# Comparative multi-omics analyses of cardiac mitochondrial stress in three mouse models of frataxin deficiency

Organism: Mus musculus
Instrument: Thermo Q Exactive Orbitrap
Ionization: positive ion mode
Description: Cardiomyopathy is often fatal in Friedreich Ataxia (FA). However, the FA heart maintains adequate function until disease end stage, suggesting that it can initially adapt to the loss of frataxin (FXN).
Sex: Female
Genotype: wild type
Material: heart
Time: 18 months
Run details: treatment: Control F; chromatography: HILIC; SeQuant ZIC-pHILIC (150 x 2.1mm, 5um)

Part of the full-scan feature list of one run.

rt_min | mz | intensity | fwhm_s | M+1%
9.46 | 210.043 | 4.6e4 | 9 | -
9.46 | 297.192 | 3.8e4 | 10 | -
9.46 | 280.092 | 3.6e4 | 11 | -
9.46 | 379.994 | 3.5e4 | 18 | -
9.48 | 385.129 | 1.6e5 | 13 | -
9.48 | 117.066 | 1.4e5 | 25 | -
9.48 | 422.159 | 7.5e4 | 18 | -
9.48 | 247.004 | 7.2e4 | 29 | -
9.48 | 170.048 | 6.7e4 | 11 | -
9.48 | 281.054 | 6.6e4 | 15 | -
9.48 | 180.978 | 5.2e4 | 30 | -
9.48 | 147.113 | 3.8e4 | 24 | -
9.50 | 306.116 | 3.1e5 | 20 | 13
9.50 | 203.139 | 1.4e5 | 17 | -
9.50 | 248.170 | 7.3e4 | 43 | -
9.50 | 265.077 | 3.7e4 | 10 | -
9.52 | 134.118 | 7.5e4 | 23 | -
9.52 | 165.114 | 6.6e4 | 29 | -
9.52 | 344.984 | 3.7e4 | 14 | -
9.52 | 234.134 | 3.3e4 | 24 | -
9.54 | 262.982 | 1.2e5 | 32 | -
9.54 | 288.192 | 1.0e5 | 14 | -
9.54 | 198.043 | 4.9e4 | 13 | -
9.54 | 215.158 | 4.8e4 | 45 | -
9.54 | 142.086 | 4.7e4 | 34 | -
9.54 | 94.053 | 3.4e4 | 19 | -
9.56 | 222.005 | 3.9e5 | 35 | -
9.56 | 206.102 | 1.3e5 | 11 | -
9.56 | 186.034 | 7.1e4 | 36 | -
9.56 | 227.007 | 6.7e4 | 11 | -
9.56 | 177.087 | 5.1e4 | 9 | -
9.56 | 191.164 | 5.0e4 | 40 | -
9.56 | 297.007 | 4.5e4 | 24 | -
9.56 | 172.133 | 3.5e4 | 22 | -
9.58 | 183.044 | 3.6e5 | 11 | -
9.58 | 276.144 | 3.0e5 | 11 | 12
9.58 | 128.953 | 1.3e5 | 34 | -
9.58 | 162.076 | 8.3e4 | 17 | -
9.58 | 126.022 | 8.1e4 | 20 | -
9.58 | 188.035 | 7.8e4 | 11 | -
9.58 | 206.028 | 7.7e4 | 29 | -
9.58 | 174.087 | 5.1e4 | 15 | -
9.58 | 191.128 | 3.8e4 | 30 | -
9.58 | 185.092 | 3.8e4 | 23 | -
9.58 | 260.172 | 3.4e4 | 15 | -
9.58 | 207.124 | 3.2e4 | 25 | -
9.60 | 318.133 | 7.3e4 | 11 | -
9.60 | 107.090 | 5.0e4 | 18 | -
9.60 | 250.051 | 4.4e4 | 29 | -
9.60 | 107.967 | 4.0e4 | 35 | -
9.60 | 225.196 | 3.5e4 | 20 | -
9.60 | 252.189 | 3.1e4 | 20 | -
9.63 | 219.041 | 2.3e5 | 11 | -
9.63 | 103.087 | 7.6e4 | 46 | -
9.63 | 247.140 | 6.5e4 | 11 | -
9.63 | 199.071 | 5.7e4 | 9 | -
9.63 | 163.087 | 4.0e4 | 29 | -
9.63 | 188.092 | 3.3e4 | 22 | -
9.63 | 159.077 | 3.2e4 | 10 | -
9.65 | 168.077 | 3.4e5 | 35 | -
9.65 | 254.081 | 2.6e5 | 13 | -
9.65 | 241.023 | 1.0e5 | 11 | -
9.65 | 138.022 | 1.0e5 | 10 | -
9.65 | 290.160 | 6.3e4 | 11 | -
9.65 | 263.074 | 4.4e4 | 9 | -
9.65 | 164.107 | 3.3e4 | 19 | -
9.67 | 171.113 | 4.2e5 | 45 | -
9.67 | 122.077 | 2.5e5 | 15 | -
9.67 | 808.147 | 1.9e5 | 13 | 37
9.67 | 148.097 | 1.8e5 | 16 | -
9.67 | 100.039 | 5.5e4 | 36 | -
9.67 | 276.033 | 5.2e4 | 10 | -
9.67 | 830.129 | 4.9e4 | 10 | -
9.67 | 175.119 | 4.7e4 | 33 | -
9.67 | 218.114 | 4.7e4 | 8 | -
9.67 | 142.050 | 4.0e4 | 28 | -
9.67 | 170.081 | 3.6e4 | 30 | -
9.67 | 151.050 | 3.5e4 | 27 | -
9.69 | 122.078 | 1.5e5 | 8 | -
9.69 | 263.061 | 8.0e4 | 10 | -
9.69 | 824.112 | 6.9e4 | 10 | -
9.69 | 276.063 | 6.0e4 | 10 | -
9.69 | 198.089 | 5.2e4 | 6 | -
9.69 | 157.097 | 5.1e4 | 34 | -
9.69 | 239.139 | 4.9e4 | 38 | -
9.69 | 167.093 | 3.5e4 | 17 | -
9.69 | 140.045 | 3.2e4 | 23 | -
9.71 | 131.118 | 8.1e4 | 27 | -
9.71 | 279.039 | 7.8e4 | 10 | -
9.71 | 178.123 | 4.1e4 | 33 | -
9.71 | 332.148 | 4.1e4 | 11 | -
9.71 | 205.118 | 4.0e4 | 11 | -
9.71 | 237.054 | 3.9e4 | 9 | -
9.71 | 87.350 | 3.3e4 | 8 | -
9.71 | 223.053 | 3.2e4 | 5 | -
9.73 | 372.083 | 1.1e5 | 7 | -
9.73 | 320.065 | 8.2e4 | 10 | -
9.73 | 111.092 | 6.7e4 | 38 | -
9.73 | 171.077 | 4.5e4 | 34 | -
9.73 | 288.144 | 3.8e4 | 16 | -
9.73 | 176.071 | 3.2e4 | 19 | -
9.75 | 162.055 | 7.3e4 | 39 | -
9.75 | 82.048 | 6.8e4 | 38 | -
9.75 | 154.086 | 6.1e4 | 28 | -
9.75 | 198.113 | 5.0e4 | 23 | -
9.77 | 356.078 | 2.5e5 | 7 | -
9.77 | 537.195 | 2.2e5 | 6 | -
9.77 | 176.041 | 2.1e5 | 6 | -
9.77 | 296.066 | 2.0e5 | 7 | -
9.77 | 115.095 | 1.3e5 | 39 | -
9.77 | 340.101 | 1.1e5 | 9 | -
9.77 | 307.110 | 1.1e5 | 6 | -
9.77 | 187.108 | 8.0e4 | 41 | -
9.77 | 84.057 | 5.1e4 | 10 | -
9.77 | 213.054 | 4.4e4 | 6 | -
9.79 | 411.161 | 3.5e5 | 6 | -
9.79 | 673.301 | 1.8e5 | 6 | -
9.79 | 87.079 | 1.6e5 | 9 | -
9.79 | 72.055 | 1.6e5 | 6 | -
9.79 | 221.019 | 1.1e5 | 7 | -
9.79 | 140.011 | 8.4e4 | 6 | -
9.79 | 149.023 | 7.7e4 | 44 | -
9.79 | 140.034 | 7.0e4 | 32 | -
9.79 | 345.136 | 7.0e4 | 8 | -
9.79 | 279.159 | 6.2e4 | 10 | -
9.79 | 170.096 | 5.2e4 | 30 | -
9.81 | 646.282 | 9.7e4 | 7 | -
9.81 | 342.120 | 7.5e4 | 5 | -
9.81 | 152.082 | 7.1e4 | 45 | -
9.81 | 679.339 | 7.1e4 | 7 | -
9.83 | 241.130 | 2.9e5 | 13 | -
9.83 | 563.232 | 2.0e5 | 16 | -
9.83 | 432.162 | 1.7e5 | 11 | -
9.83 | 227.061 | 9.9e4 | 31 | -
9.83 | 157.134 | 9.4e4 | 47 | -
9.85 | 184.073 | 4.0e5 | 13 | -
9.85 | 125.000 | 1.2e5 | 6 | -
9.87 | 170.033 | 2.3e5 | 31 | -
9.87 | 177.075 | 1.7e5 | 24 | -
9.87 | 416.185 | 7.5e4 | 7 | -
9.89 | 87.079 | 3.8e5 | 6 | -
9.89 | 132.097 | 3.1e5 | 23 | -
9.89 | 588.110 | 2.3e5 | 11 | -
9.89 | 259.108 | 2.2e5 | 12 | -
9.89 | 87.055 | 1.5e5 | 18 | -
9.89 | 782.387 | 1.4e5 | 11 | -
9.91 | 984.028 | 3.2e5 | 14 | 71
9.91 | 850.441 | 1.4e5 | 8 | -
9.91 | 721.890 | 9.0e4 | 16 | -
9.93 | 132.446 | 2.7e5 | 17 | -
9.93 | 212.034 | 5.4e4 | 13 | -
9.95 | 521.252 | 1.9e5 | 12 | -
9.95 | 237.083 | 5.7e4 | 6 | -
9.95 | 798.913 | 4.6e4 | 7 | -
9.97 | 255.094 | 3.0e5 | 18 | -
9.97 | 864.449 | 7.0e4 | 11 | -
9.99 | 114.061 | 2.2e5 | 14 | -
9.99 | 276.077 | 1.5e5 | 19 | -
9.99 | 389.345 | 1.5e5 | 5 | -
9.99 | 216.585 | 8.2e4 | 6 | -
9.99 | 416.185 | 7.3e4 | 13 | -
9.99 | 609.793 | 5.2e4 | 12 | -
10.01 | 72.055 | 4.2e5 | 7 | -
10.01 | 147.077 | 3.0e5 | 14 | -
10.01 | 918.995 | 3.0e5 | 12 | 83
10.01 | 148.077 | 3.0e5 | 11 | -
10.01 | 245.136 | 2.4e5 | 14 | -
10.01 | 798.414 | 1.8e5 | 11 | -
10.01 | 578.417 | 1.7e5 | 16 | -
10.01 | 684.202 | 1.6e5 | 22 | -
10.01 | 214.067 | 1.4e5 | 18 | -
10.01 | 761.220 | 5.8e4 | 16 | -
10.03 | 230.045 | 2.7e5 | 22 | -
10.03 | 132.052 | 2.4e5 | 13 | -
10.03 | 787.925 | 1.7e5 | 8 | -
10.03 | 125.107 | 1.6e5 | 68 | -
10.03 | 231.094 | 8.1e4 | 17 | -
10.05 | 139.123 | 1.8e5 | 84 | -
10.05 | 376.176 | 1.7e5 | 12 | -
10.05 | 118.065 | 9.2e4 | 12 | -
10.05 | 679.340 | 6.5e4 | 11 | -
10.07 | 232.092 | 3.8e5 | 17 | -
10.07 | 758.222 | 2.7e5 | 50 | -
10.07 | 124.087 | 2.4e5 | 8 | -
10.07 | 675.328 | 1.5e5 | 8 | -
10.07 | 929.985 | 1.3e5 | 6 | -
10.07 | 863.949 | 1.2e5 | 11 | -
10.07 | 89.071 | 7.9e4 | 8 | -
10.07 | 798.915 | 7.3e4 | 5 | -
10.07 | 266.154 | 6.5e4 | 18 | -
10.09 | 112.051 | 3.8e5 | 35 | -
10.09 | 754.373 | 3.8e5 | 12 | 33
10.09 | 809.406 | 3.6e5 | 14 | 45
10.09 | 124.076 | 1.2e5 | 14 | -
10.09 | 164.071 | 1.1e5 | 19 | -
10.11 | 678.337 | 3.2e5 | 18 | -
10.11 | 102.066 | 2.7e5 | 16 | -
10.11 | 623.304 | 1.7e5 | 13 | -
10.11 | 150.055 | 1.5e5 | 7 | -
10.11 | 155.062 | 1.2e5 | 8 | -
